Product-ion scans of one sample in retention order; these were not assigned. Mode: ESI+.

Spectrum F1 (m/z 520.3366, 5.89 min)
mz_array: [520.340, 184.077, 104.105, 299.154, 239.974, 453.191, 465.332, 493.223, 180.045, 312.190]
intensity_array: [100, 49, 29, 16, 13, 11, 11, 10, 9, 9]

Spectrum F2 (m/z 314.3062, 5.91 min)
mz_array: [314.308, 149.061, 268.298, 296.301, 284.294, 150.061, 299.138, 261.237, 205.069, 301.178]
intensity_array: [100, 38, 16, 12, 5, 5, 5, 4, 4, 4]

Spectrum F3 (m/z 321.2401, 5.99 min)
mz_array: [321.237, 111.120, 281.248, 177.164, 319.228, 305.299, 98.094, 85.102, 97.101, 193.158]
intensity_array: [100, 13, 8, 8, 8, 7, 7, 6, 6, 5]

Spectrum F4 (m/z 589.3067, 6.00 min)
mz_array: [301.155, 299.140, 180.101, 303.169, 464.216, 343.163, 300.143, 466.233, 302.159, 304.172]
intensity_array: [100, 60, 38, 30, 16, 13, 11, 10, 8, 8]

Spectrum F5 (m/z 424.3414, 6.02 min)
mz_array: [424.345, 85.030, 422.321, 343.223, 83.087, 288.927, 259.126, 295.044, 126.029, 151.114]
intensity_array: [100, 25, 17, 10, 9, 6, 5, 5, 5, 5]

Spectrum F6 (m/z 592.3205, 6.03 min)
mz_array: [301.155, 299.140, 180.103, 303.172, 302.158, 589.305, 466.231, 300.144, 273.161, 343.162]
intensity_array: [100, 38, 32, 31, 19, 12, 11, 10, 9, 9]

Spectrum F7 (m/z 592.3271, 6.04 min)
mz_array: [301.157, 303.170, 299.141, 180.103, 304.174, 302.156, 589.295, 343.162, 466.233, 592.322]
intensity_array: [100, 40, 29, 28, 14, 13, 12, 10, 10, 9]

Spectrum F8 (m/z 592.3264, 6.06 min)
mz_array: [301.155, 303.168, 180.100, 299.136, 302.158, 466.237, 304.171, 343.166, 589.306, 300.149]
intensity_array: [100, 37, 33, 25, 24, 13, 10, 9, 6, 5]

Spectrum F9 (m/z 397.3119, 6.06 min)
mz_array: [85.027, 397.309, 380.319, 395.282, 283.018, 380.195, 317.983, 341.244, 374.660, 218.095]
intensity_array: [100, 80, 39, 36, 35, 35, 32, 32, 31, 30]

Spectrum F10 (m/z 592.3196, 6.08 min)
mz_array: [301.154, 299.141, 180.104, 303.172, 302.159, 343.167, 466.229, 273.163, 589.307, 300.145]
intensity_array: [100, 38, 32, 32, 26, 21, 15, 12, 10, 9]

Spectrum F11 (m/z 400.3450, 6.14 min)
mz_array: [400.345, 85.029, 398.327, 144.106, 341.268, 367.004, 335.978, 95.087, 382.003, 246.925]
intensity_array: [100, 53, 45, 15, 13, 9, 9, 8, 8, 7]

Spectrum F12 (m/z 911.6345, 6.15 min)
mz_array: [911.628, 830.684, 772.245, 839.068, 499.158, 160.923, 348.053, 624.414, 865.033, 167.117]
intensity_array: [100, 8, 7, 7, 6, 6, 5, 5, 5, 5]

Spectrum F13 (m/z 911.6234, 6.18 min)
mz_array: [911.630, 104.105, 459.672, 329.195, 519.327, 560.206, 313.263, 607.178, 860.171, 184.077]
intensity_array: [100, 5, 4, 4, 3, 3, 3, 3, 3, 3]

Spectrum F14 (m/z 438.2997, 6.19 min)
mz_array: [438.302, 266.284, 284.293, 299.253, 431.881, 267.289, 109.105, 221.227, 385.348, 419.108]
intensity_array: [100, 37, 19, 15, 8, 8, 8, 7, 7, 7]

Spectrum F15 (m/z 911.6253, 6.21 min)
mz_array: [911.631, 896.687, 886.957, 388.879, 330.914, 518.324, 155.085, 442.705, 183.153, 313.145]
intensity_array: [100, 5, 5, 5, 4, 4, 4, 4, 4, 4]

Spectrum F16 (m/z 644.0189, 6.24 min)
mz_array: [641.430, 317.062, 217.165, 443.953, 170.998, 190.918, 480.285, 170.016, 305.939, 519.139]
intensity_array: [100, 67, 66, 60, 57, 57, 57, 53, 53, 53]

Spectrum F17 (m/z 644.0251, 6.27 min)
mz_array: [207.008, 624.488, 244.026, 135.004, 242.285, 641.413, 188.090, 478.157, 160.930, 578.287]
intensity_array: [100, 98, 90, 81, 79, 79, 76, 76, 74, 74]

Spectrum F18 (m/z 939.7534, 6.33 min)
mz_array: [639.487, 640.490, 357.232, 339.221, 375.243, 345.238, 358.235, 641.494, 340.224, 321.210]
intensity_array: [100, 39, 39, 35, 21, 16, 9, 8, 8, 7]

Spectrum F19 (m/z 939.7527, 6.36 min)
mz_array: [639.489, 357.232, 339.220, 640.490, 375.242, 345.240, 641.499, 358.237, 321.210, 340.232]
intensity_array: [100, 50, 40, 34, 22, 10, 9, 7, 7, 7]

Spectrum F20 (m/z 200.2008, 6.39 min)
mz_array: [200.199, 176.971, 123.115, 183.136, 84.079, 110.104, 196.056, 128.950, 114.963, 142.946]
intensity_array: [100, 18, 11, 9, 7, 5, 5, 5, 4, 4]

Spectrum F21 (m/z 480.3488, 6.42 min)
mz_array: [480.344, 339.290, 184.073, 125.000, 86.094, 104.107, 181.028, 462.296, 426.823, 207.077]
intensity_array: [100, 63, 27, 17, 17, 13, 12, 10, 8, 8]

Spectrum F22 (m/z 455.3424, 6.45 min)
mz_array: [455.337, 313.271, 314.281, 453.299, 452.068, 282.280, 283.173, 394.167, 436.266, 453.373]
intensity_array: [100, 75, 22, 15, 12, 12, 11, 11, 11, 10]

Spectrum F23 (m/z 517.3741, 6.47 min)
mz_array: [517.370, 488.668, 184.073, 469.290, 146.981, 515.227, 477.966, 459.251, 261.183, 151.978]
intensity_array: [100, 12, 11, 10, 9, 9, 8, 8, 8, 7]

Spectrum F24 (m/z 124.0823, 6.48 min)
mz_array: [106.062, 84.043, 97.099, 99.934, 84.960]
intensity_array: [100, 89, 86, 86, 82]

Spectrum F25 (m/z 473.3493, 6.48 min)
mz_array: [473.345, 471.330, 162.927, 470.320, 158.994, 116.070, 208.112, 286.244, 228.912, 230.054]
intensity_array: [100, 11, 10, 10, 8, 8, 7, 7, 7, 7]

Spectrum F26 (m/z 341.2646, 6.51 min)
mz_array: [341.264, 129.090, 98.107, 162.007, 258.248, 338.985, 163.076, 298.999, 174.050, 264.239]
intensity_array: [100, 11, 10, 10, 9, 9, 8, 8, 7, 7]

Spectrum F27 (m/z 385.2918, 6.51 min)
mz_array: [385.293, 148.069, 317.206, 216.071, 100.994, 109.100, 210.092, 359.241, 383.261, 260.048]
intensity_array: [100, 24, 11, 10, 9, 9, 9, 8, 7, 7]

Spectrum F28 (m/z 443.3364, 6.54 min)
mz_array: [443.335, 165.093, 182.104, 239.196, 110.075, 283.082, 441.382, 253.075, 424.373, 182.078]
intensity_array: [100, 32, 11, 11, 10, 10, 9, 8, 8, 8]

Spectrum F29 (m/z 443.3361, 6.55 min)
mz_array: [443.335, 155.014, 353.219, 441.384, 97.098, 434.725, 122.092, 182.084, 427.363, 115.089]
intensity_array: [100, 11, 9, 9, 7, 7, 6, 6, 6, 5]

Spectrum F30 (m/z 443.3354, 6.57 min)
mz_array: [443.335, 165.094, 86.102, 159.082, 87.046, 441.249, 228.990, 162.048, 182.907, 175.133]
intensity_array: [100, 10, 8, 7, 6, 6, 5, 5, 5, 5]

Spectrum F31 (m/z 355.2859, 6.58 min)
mz_array: [355.281, 331.303, 77.003, 343.120, 340.353, 353.376, 334.313, 249.081, 284.283, 325.136]
intensity_array: [100, 13, 10, 9, 8, 8, 7, 7, 6, 6]

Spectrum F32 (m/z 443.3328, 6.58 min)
mz_array: [443.333, 365.155, 189.100, 441.122, 157.017, 113.131, 155.007, 441.384, 272.035, 406.300]
intensity_array: [100, 7, 5, 5, 5, 5, 5, 5, 4, 4]

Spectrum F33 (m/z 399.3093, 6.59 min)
mz_array: [399.307, 85.028, 341.270, 95.086, 285.076, 342.242, 211.145, 99.120, 144.103, 168.003]
intensity_array: [100, 95, 20, 17, 10, 9, 8, 8, 7, 7]

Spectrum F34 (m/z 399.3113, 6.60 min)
mz_array: [399.309, 85.028, 115.960, 341.267, 366.997, 200.156, 239.241, 110.110, 187.947, 226.783]
intensity_array: [100, 57, 8, 7, 6, 5, 5, 5, 5, 5]

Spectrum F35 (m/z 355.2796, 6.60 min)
mz_array: [355.281, 331.290, 120.064, 338.345, 331.325, 353.268, 281.303, 353.336, 246.937, 315.215]
intensity_array: [100, 18, 12, 10, 9, 8, 8, 8, 7, 7]

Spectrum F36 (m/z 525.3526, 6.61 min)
mz_array: [525.352, 341.300, 342.305, 184.074, 523.362, 186.123, 354.300, 422.285, 508.301, 522.355]
intensity_array: [100, 37, 24, 17, 16, 10, 10, 9, 9, 9]

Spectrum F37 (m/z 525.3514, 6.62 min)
mz_array: [525.354, 341.305, 421.269, 342.309, 339.289, 186.122, 157.108, 215.140, 88.039, 341.263]
intensity_array: [100, 30, 10, 8, 8, 7, 5, 5, 5, 4]

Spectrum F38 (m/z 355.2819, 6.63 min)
mz_array: [355.283, 331.297, 102.055, 89.047, 79.027, 86.098, 246.228, 147.081, 332.197, 263.234]
intensity_array: [100, 12, 5, 5, 4, 4, 4, 4, 3, 3]

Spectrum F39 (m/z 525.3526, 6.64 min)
mz_array: [525.354, 341.304, 133.089, 155.013, 88.040, 447.283, 496.852, 342.305, 523.429, 198.973]
intensity_array: [100, 17, 6, 5, 5, 4, 4, 3, 3, 3]

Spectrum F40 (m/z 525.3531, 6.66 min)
mz_array: [525.351, 341.314, 342.310, 81.030, 117.088, 522.843, 523.429, 177.119, 509.405, 184.075]
intensity_array: [100, 16, 11, 9, 8, 5, 5, 5, 5, 4]

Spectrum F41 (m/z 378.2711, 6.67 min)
mz_array: [378.267, 355.211, 359.342, 127.149, 376.323, 259.121, 165.897, 127.988, 244.214, 157.062]
intensity_array: [100, 18, 17, 16, 15, 14, 14, 13, 13, 12]

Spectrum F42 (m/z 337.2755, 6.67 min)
mz_array: [109.101, 218.052, 335.163, 335.232, 110.058, 189.128, 247.117, 122.104, 202.830, 277.294]
intensity_array: [100, 51, 51, 49, 46, 44, 44, 42, 42, 42]

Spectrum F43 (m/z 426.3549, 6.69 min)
mz_array: [426.360, 85.029, 424.343, 424.294, 414.836, 165.069, 408.266, 138.131, 365.180, 229.075]
intensity_array: [100, 32, 6, 4, 4, 4, 3, 3, 3, 3]

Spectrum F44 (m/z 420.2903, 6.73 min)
mz_array: [182.081, 136.075, 165.055, 183.082, 166.057, 374.306, 239.147, 163.945, 137.077, 240.160]
intensity_array: [100, 69, 27, 13, 11, 10, 9, 6, 6, 6]

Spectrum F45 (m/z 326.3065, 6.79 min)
mz_array: [326.307, 303.278, 153.132, 166.129, 121.106, 138.134, 167.088, 120.984, 139.113, 133.086]
intensity_array: [100, 8, 6, 5, 5, 5, 5, 4, 4, 4]

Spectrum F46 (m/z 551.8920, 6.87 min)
mz_array: [244.165, 117.094, 215.148, 186.124, 360.355, 447.308, 482.252, 516.149, 182.131, 544.838]
intensity_array: [100, 66, 62, 52, 27, 26, 26, 25, 24, 24]

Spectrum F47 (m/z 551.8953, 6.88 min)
mz_array: [117.092, 186.126, 303.185, 215.143, 229.097, 133.068, 447.318, 155.075, 99.078, 115.076]
intensity_array: [100, 46, 42, 40, 34, 33, 32, 31, 28, 25]

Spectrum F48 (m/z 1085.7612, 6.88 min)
mz_array: [479.876, 1081.826, 1067.599, 330.977, 475.242, 935.118, 1065.750, 639.409, 710.534, 104.095]
intensity_array: [100, 84, 81, 78, 78, 78, 75, 72, 69, 66]

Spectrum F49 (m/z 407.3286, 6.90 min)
mz_array: [407.325, 343.315, 389.318, 371.312, 344.309, 264.266, 390.315, 405.335, 367.261, 137.111]
intensity_array: [100, 41, 23, 18, 11, 7, 7, 6, 6, 5]

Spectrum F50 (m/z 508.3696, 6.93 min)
mz_array: [508.373, 104.107, 184.076, 124.998, 505.329, 506.348, 416.216, 240.175, 281.026, 337.281]
intensity_array: [100, 48, 32, 14, 11, 8, 8, 7, 7, 7]

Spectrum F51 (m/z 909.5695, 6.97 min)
mz_array: [909.574, 863.587, 837.651, 120.044, 283.019, 317.058, 362.179, 325.697, 403.236, 724.212]
intensity_array: [100, 17, 16, 9, 9, 9, 9, 8, 8, 8]

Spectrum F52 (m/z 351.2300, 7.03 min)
mz_array: [351.230, 240.249, 344.304, 90.056, 152.152, 348.999, 109.103, 221.151, 278.026, 91.060]
intensity_array: [100, 10, 8, 7, 7, 6, 6, 6, 6, 5]

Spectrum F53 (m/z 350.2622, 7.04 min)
mz_array: [167.023, 313.271, 331.212, 332.221, 348.329, 93.076, 116.055, 209.189, 246.229, 127.149]
intensity_array: [100, 98, 90, 90, 82, 71, 69, 61, 59, 57]

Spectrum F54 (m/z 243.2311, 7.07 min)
mz_array: [243.233, 205.184, 171.138, 109.105, 212.131, 95.085, 118.083, 103.076, 162.066, 241.116]
intensity_array: [100, 14, 12, 11, 9, 7, 7, 7, 7, 6]

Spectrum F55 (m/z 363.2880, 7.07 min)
mz_array: [363.286, 199.823, 317.199, 294.941, 83.079, 249.921, 345.240, 319.310, 336.122, 168.038]
intensity_array: [100, 12, 11, 9, 7, 7, 7, 7, 7, 6]

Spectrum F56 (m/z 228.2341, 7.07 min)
mz_array: [228.232, 109.100, 172.088, 213.148, 187.947, 170.982, 174.068, 210.227, 142.993]
intensity_array: [100, 7, 7, 7, 7, 6, 6, 5, 4]

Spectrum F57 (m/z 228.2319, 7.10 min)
mz_array: [228.235, 83.089, 82.942, 144.118, 211.128, 189.119, 209.043, 123.076, 142.993, 202.120]
intensity_array: [100, 12, 11, 11, 11, 9, 8, 7, 7, 6]

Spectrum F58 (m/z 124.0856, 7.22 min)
mz_array: [124.088, 83.975, 107.060]
intensity_array: [100, 7, 6]

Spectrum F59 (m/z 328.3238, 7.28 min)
mz_array: [328.323, 310.311, 311.296, 137.101, 311.245, 326.375, 141.158, 207.132, 312.187, 123.112]
intensity_array: [100, 26, 17, 11, 10, 7, 6, 6, 6, 6]

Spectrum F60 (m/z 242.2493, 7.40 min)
mz_array: [242.247, 127.151, 97.055, 86.973, 144.056, 111.107, 129.077]
intensity_array: [100, 19, 17, 14, 13, 12, 11]

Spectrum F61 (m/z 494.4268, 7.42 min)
mz_array: [336.281, 335.270, 335.772, 492.322, 336.781, 492.350, 320.335, 205.150, 491.325, 334.262]
intensity_array: [100, 56, 33, 30, 29, 24, 20, 17, 17, 17]

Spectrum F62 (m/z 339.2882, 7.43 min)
mz_array: [339.287, 337.103, 337.274, 195.176, 285.889, 161.031, 215.087, 76.039, 85.099, 124.120]
intensity_array: [100, 28, 10, 2, 1, 1, 1, 1, 1, 1]

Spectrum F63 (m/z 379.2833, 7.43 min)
mz_array: [379.284, 118.085, 81.074, 305.252, 319.308, 290.249, 184.069, 332.210, 377.413, 151.156]
intensity_array: [100, 11, 8, 8, 7, 7, 5, 5, 5, 5]

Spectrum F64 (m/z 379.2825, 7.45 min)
mz_array: [379.284, 331.210, 184.077, 249.097, 244.858, 313.179, 304.285, 340.277, 320.140, 344.186]
intensity_array: [100, 12, 7, 6, 6, 5, 4, 4, 4, 4]

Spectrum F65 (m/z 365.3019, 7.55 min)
mz_array: [365.305, 363.289, 339.199, 298.940, 306.093, 235.130, 158.966, 280.061, 151.087, 211.102]
intensity_array: [100, 20, 3, 2, 2, 2, 2, 2, 2, 2]

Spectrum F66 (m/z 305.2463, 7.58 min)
mz_array: [305.245, 107.050, 94.077, 137.130, 141.003, 202.062, 227.082, 93.068, 167.106, 211.158]
intensity_array: [100, 8, 6, 6, 6, 6, 6, 6, 6, 6]

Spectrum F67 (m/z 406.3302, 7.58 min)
mz_array: [406.328, 360.323, 120.082, 339.224, 357.227, 194.132, 361.325, 404.317, 166.068, 166.085]
intensity_array: [100, 22, 13, 9, 7, 6, 4, 4, 4, 4]

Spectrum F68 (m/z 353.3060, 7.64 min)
mz_array: [351.283, 331.302, 313.283, 351.228, 297.159, 299.143, 326.917, 332.263, 184.074, 270.924]
intensity_array: [100, 46, 38, 35, 34, 33, 31, 31, 30, 28]

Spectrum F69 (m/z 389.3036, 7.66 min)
mz_array: [389.304, 283.263, 299.195, 155.098, 97.101, 267.065, 169.114, 113.071, 348.172, 369.382]
intensity_array: [100, 2, 2, 2, 2, 2, 2, 2, 2, 2]

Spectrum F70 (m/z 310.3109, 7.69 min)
mz_array: [310.312, 293.288, 111.119, 270.281, 114.091, 137.132, 271.261, 81.070, 184.169, 221.192]
intensity_array: [100, 13, 13, 12, 10, 10, 10, 10, 10, 9]

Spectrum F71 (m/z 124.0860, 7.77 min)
mz_array: [124.087, 84.043]
intensity_array: [100, 2]

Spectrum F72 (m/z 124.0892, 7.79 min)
mz_array: [124.087, 116.971, 102.956]
intensity_array: [100, 3, 1]

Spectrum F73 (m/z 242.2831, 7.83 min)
mz_array: [242.282, 85.101, 134.060, 214.122, 161.096]
intensity_array: [100, 13, 8, 8, 5]

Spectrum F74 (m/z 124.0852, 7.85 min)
mz_array: [124.086, 123.092, 123.963, 123.951]
intensity_array: [100, 13, 2, 2]

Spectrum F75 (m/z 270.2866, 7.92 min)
mz_array: [230.141, 113.059, 97.101, 80.947, 254.216, 251.196, 90.976]
intensity_array: [100, 65, 60, 58, 54, 46, 40]

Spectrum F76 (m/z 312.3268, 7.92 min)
mz_array: [312.328, 88.076, 270.279, 80.950, 139.114, 83.084, 149.051, 310.265, 105.033, 307.306]
intensity_array: [100, 16, 11, 9, 8, 8, 8, 7, 6, 6]

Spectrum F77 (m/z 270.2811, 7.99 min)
mz_array: [270.279, 235.135, 219.028, 234.120, 83.083, 209.103, 154.169, 200.203, 197.127, 199.125]
intensity_array: [100, 7, 4, 4, 4, 4, 4, 4, 4, 4]

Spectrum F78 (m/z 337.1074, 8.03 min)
mz_array: [337.106, 335.305, 317.300, 335.147, 335.202, 217.929, 290.888, 308.910, 235.124, 122.085]
intensity_array: [100, 12, 6, 3, 3, 2, 2, 2, 2, 2]

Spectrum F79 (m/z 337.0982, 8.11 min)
mz_array: [298.311, 256.261, 290.893, 160.076, 187.231, 298.266, 119.927, 318.296, 335.109, 335.155]
intensity_array: [100, 32, 29, 28, 28, 23, 20, 20, 19, 18]

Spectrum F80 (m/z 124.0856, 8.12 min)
mz_array: [124.087, 123.092, 124.046, 123.724]
intensity_array: [100, 11, 2, 1]

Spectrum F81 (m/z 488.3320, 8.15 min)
mz_array: [488.334, 177.114, 190.905, 486.407, 351.200, 96.056, 485.392, 133.086, 117.091, 471.814]
intensity_array: [100, 14, 13, 12, 12, 11, 11, 10, 10, 8]

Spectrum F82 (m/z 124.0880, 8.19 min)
mz_array: [124.087, 115.962, 102.959]
intensity_array: [100, 3, 1]

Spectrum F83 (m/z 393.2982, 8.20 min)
mz_array: [393.297, 149.024, 167.037, 175.116, 391.184, 150.023, 215.098, 99.053, 113.107, 95.085]
intensity_array: [100, 83, 27, 11, 8, 8, 7, 7, 7, 7]

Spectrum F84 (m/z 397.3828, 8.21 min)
mz_array: [397.378, 147.119, 137.132, 161.127, 121.097, 85.030, 258.234, 276.220, 158.948, 217.121]
intensity_array: [100, 24, 21, 19, 13, 12, 11, 11, 10, 10]

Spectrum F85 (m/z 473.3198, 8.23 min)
mz_array: [361.197, 305.131, 473.325, 417.254, 249.072, 362.198, 418.265, 250.070, 471.339, 371.157]
intensity_array: [100, 65, 60, 39, 30, 20, 18, 12, 10, 9]

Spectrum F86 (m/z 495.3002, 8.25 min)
mz_array: [495.300, 163.162, 113.063, 458.270, 193.010, 81.068, 123.085, 313.301, 367.818, 404.754]
intensity_array: [100, 9, 8, 8, 7, 7, 7, 7, 7, 7]

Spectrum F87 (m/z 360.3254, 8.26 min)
mz_array: [360.325, 184.889, 80.948, 109.107, 122.025, 117.958, 157.005, 182.897, 331.926, 137.097]
intensity_array: [100, 27, 12, 12, 10, 8, 8, 8, 7, 6]

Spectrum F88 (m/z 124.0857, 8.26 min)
mz_array: [124.086, 83.060]
intensity_array: [100, 2]

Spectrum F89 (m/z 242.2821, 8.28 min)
mz_array: [242.285, 184.892, 189.128, 99.088, 149.126, 174.104, 160.086, 175.988]
intensity_array: [100, 13, 11, 9, 8, 7, 6, 5]

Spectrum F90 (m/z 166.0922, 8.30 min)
mz_array: [124.087, 120.082, 125.085, 151.010, 143.975, 123.089, 125.984, 123.872, 143.998]
intensity_array: [100, 25, 22, 7, 5, 5, 5, 4, 4]

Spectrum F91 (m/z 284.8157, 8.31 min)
mz_array: [261.898, 279.900, 111.051, 281.900, 163.108, 265.247, 188.950, 149.115, 139.114, 195.159]
intensity_array: [100, 71, 64, 61, 56, 54, 52, 51, 49, 46]

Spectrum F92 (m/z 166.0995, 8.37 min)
mz_array: [166.097, 124.087, 125.083, 148.091, 85.038, 149.077, 126.079, 120.066, 114.971, 81.042]
intensity_array: [100, 65, 16, 9, 9, 7, 5, 4, 4, 3]

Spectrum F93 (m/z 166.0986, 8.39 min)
mz_array: [124.086, 166.099, 85.050, 107.059, 120.084, 125.081]
intensity_array: [100, 97, 7, 7, 7, 6]

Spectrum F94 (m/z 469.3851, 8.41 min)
mz_array: [469.387, 91.039, 97.029, 116.071, 264.267, 141.161, 467.787, 175.144, 99.043, 453.349]
intensity_array: [100, 17, 14, 10, 10, 10, 10, 9, 8, 8]

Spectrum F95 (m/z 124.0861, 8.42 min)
mz_array: [124.087, 83.060, 107.061, 84.046, 101.948]
intensity_array: [100, 3, 1, 1, 1]

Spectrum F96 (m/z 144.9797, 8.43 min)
mz_array: [121.966, 144.982, 104.044, 123.968, 85.040, 131.962, 117.974, 132.962]
intensity_array: [100, 22, 10, 8, 6, 5, 4, 3]

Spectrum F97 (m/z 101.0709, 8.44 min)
mz_array: [101.071, 83.086]
intensity_array: [100, 4]

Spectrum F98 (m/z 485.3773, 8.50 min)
mz_array: [485.378, 326.288, 268.296, 116.055, 309.258, 483.360, 327.291, 284.820, 342.767, 468.356]
intensity_array: [100, 75, 25, 14, 13, 13, 13, 12, 11, 10]

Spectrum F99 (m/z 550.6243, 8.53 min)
mz_array: [550.630, 298.347, 299.359, 157.058, 547.470, 210.183, 547.523, 360.262, 494.000, 227.204]
intensity_array: [100, 5, 2, 1, 1, 1, 1, 1, 1, 1]

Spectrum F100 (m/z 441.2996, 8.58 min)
mz_array: [441.299, 438.792, 402.374, 197.078, 424.297, 439.452, 138.126, 205.132, 439.212, 439.328]
intensity_array: [100, 17, 15, 11, 10, 10, 9, 9, 8, 8]

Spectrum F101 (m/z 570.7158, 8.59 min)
mz_array: [570.719, 185.116, 291.209, 380.253, 508.845, 177.161, 568.604, 109.099, 155.093, 222.104]
intensity_array: [100, 11, 10, 10, 10, 9, 9, 9, 9, 9]

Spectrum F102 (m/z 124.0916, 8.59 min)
mz_array: [85.105, 116.972]
intensity_array: [100, 84]

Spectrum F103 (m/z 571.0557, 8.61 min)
mz_array: [571.054, 568.558, 186.123, 175.136, 244.170, 173.138, 185.137, 482.959, 567.527, 545.203]
intensity_array: [100, 17, 11, 9, 9, 8, 7, 7, 7, 7]

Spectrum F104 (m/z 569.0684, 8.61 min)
mz_array: [186.123, 117.092, 282.284, 310.308, 491.938, 532.401, 145.105, 139.080, 279.891, 458.310]
intensity_array: [100, 79, 65, 53, 48, 48, 47, 45, 45, 45]

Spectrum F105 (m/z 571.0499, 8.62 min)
mz_array: [571.055, 569.462, 81.029, 186.132, 478.377, 236.079, 569.401, 228.130, 552.528, 567.361]
intensity_array: [100, 8, 7, 7, 6, 5, 5, 5, 4, 4]

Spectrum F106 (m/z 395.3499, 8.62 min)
mz_array: [395.349, 184.889, 90.974, 256.841, 346.806, 169.033, 393.291, 393.205, 214.254, 379.368]
intensity_array: [100, 13, 11, 9, 9, 8, 8, 7, 6, 6]

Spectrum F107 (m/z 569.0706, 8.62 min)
mz_array: [445.389, 313.196, 444.381, 80.947, 273.191, 539.537, 331.210, 424.733, 566.540, 282.279]
intensity_array: [100, 64, 60, 56, 53, 53, 40, 39, 38, 37]

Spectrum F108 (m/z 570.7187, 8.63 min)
mz_array: [570.720, 444.380, 186.120, 117.089, 99.079, 567.392, 568.561, 81.032, 247.823, 401.300]
intensity_array: [100, 10, 8, 7, 6, 4, 4, 4, 4, 4]

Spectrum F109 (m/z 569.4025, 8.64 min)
mz_array: [444.381, 117.089, 504.437, 203.093, 566.574, 184.885, 352.797, 380.221, 247.827, 399.297]
intensity_array: [100, 75, 63, 58, 57, 56, 54, 49, 47, 43]

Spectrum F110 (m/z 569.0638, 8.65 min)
mz_array: [291.219, 226.955, 80.950, 117.085, 184.891, 186.119, 331.210, 245.183, 81.021, 447.297]
intensity_array: [100, 90, 87, 84, 81, 79, 71, 66, 61, 60]

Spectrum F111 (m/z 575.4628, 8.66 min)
mz_array: [575.471, 572.387, 572.034, 573.481, 572.459, 184.890, 573.355, 175.136, 326.384, 256.966]
intensity_array: [100, 20, 18, 15, 14, 13, 12, 11, 11, 11]

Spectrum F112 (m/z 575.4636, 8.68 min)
mz_array: [575.461, 573.504, 573.464, 321.234, 573.370, 201.909, 432.193, 406.927, 504.428, 336.940]
intensity_array: [100, 23, 22, 21, 15, 12, 11, 10, 10, 10]

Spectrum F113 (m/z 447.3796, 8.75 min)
mz_array: [447.377, 445.241, 445.317, 195.974, 175.151, 189.112, 431.133, 300.999, 309.167, 123.037]
intensity_array: [100, 23, 13, 8, 7, 7, 6, 6, 6, 5]

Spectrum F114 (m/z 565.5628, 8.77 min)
mz_array: [282.280, 310.312, 565.570, 283.282, 327.342, 563.385, 299.308, 226.957, 309.335, 352.803]
intensity_array: [100, 97, 70, 45, 42, 28, 23, 17, 16, 14]

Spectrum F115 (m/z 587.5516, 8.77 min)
mz_array: [587.547, 299.137, 215.144, 343.160, 584.881, 244.182, 204.163, 438.800, 81.033, 184.894]
intensity_array: [100, 18, 14, 11, 7, 6, 6, 6, 6, 6]

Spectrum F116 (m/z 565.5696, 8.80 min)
mz_array: [282.280, 565.562, 310.310, 281.296, 299.308, 311.321, 283.287, 327.337, 226.946, 312.317]
intensity_array: [100, 99, 82, 24, 17, 16, 13, 13, 12, 12]

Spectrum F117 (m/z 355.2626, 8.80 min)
mz_array: [355.267, 187.145, 211.145, 218.919, 107.088, 235.169, 221.156, 245.153, 90.963, 254.301]
intensity_array: [100, 16, 13, 12, 10, 10, 10, 10, 9, 8]

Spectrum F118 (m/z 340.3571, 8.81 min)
mz_array: [340.357, 85.101, 169.032, 179.084, 184.889, 153.130, 201.107, 203.906, 271.283, 301.203]
intensity_array: [100, 7, 5, 5, 5, 5, 5, 5, 5, 5]

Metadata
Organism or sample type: Homo sapiens
MS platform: impact
Study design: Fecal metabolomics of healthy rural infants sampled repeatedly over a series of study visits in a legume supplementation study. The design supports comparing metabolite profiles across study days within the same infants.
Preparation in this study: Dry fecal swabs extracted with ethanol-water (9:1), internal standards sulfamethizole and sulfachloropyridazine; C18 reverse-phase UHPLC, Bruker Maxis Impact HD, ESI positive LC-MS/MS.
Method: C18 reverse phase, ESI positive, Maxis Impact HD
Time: day 6
Clinical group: healthy
Extract: ethanol-water (9:1)
Material: feces
Data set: Malawi Legume Study
Repository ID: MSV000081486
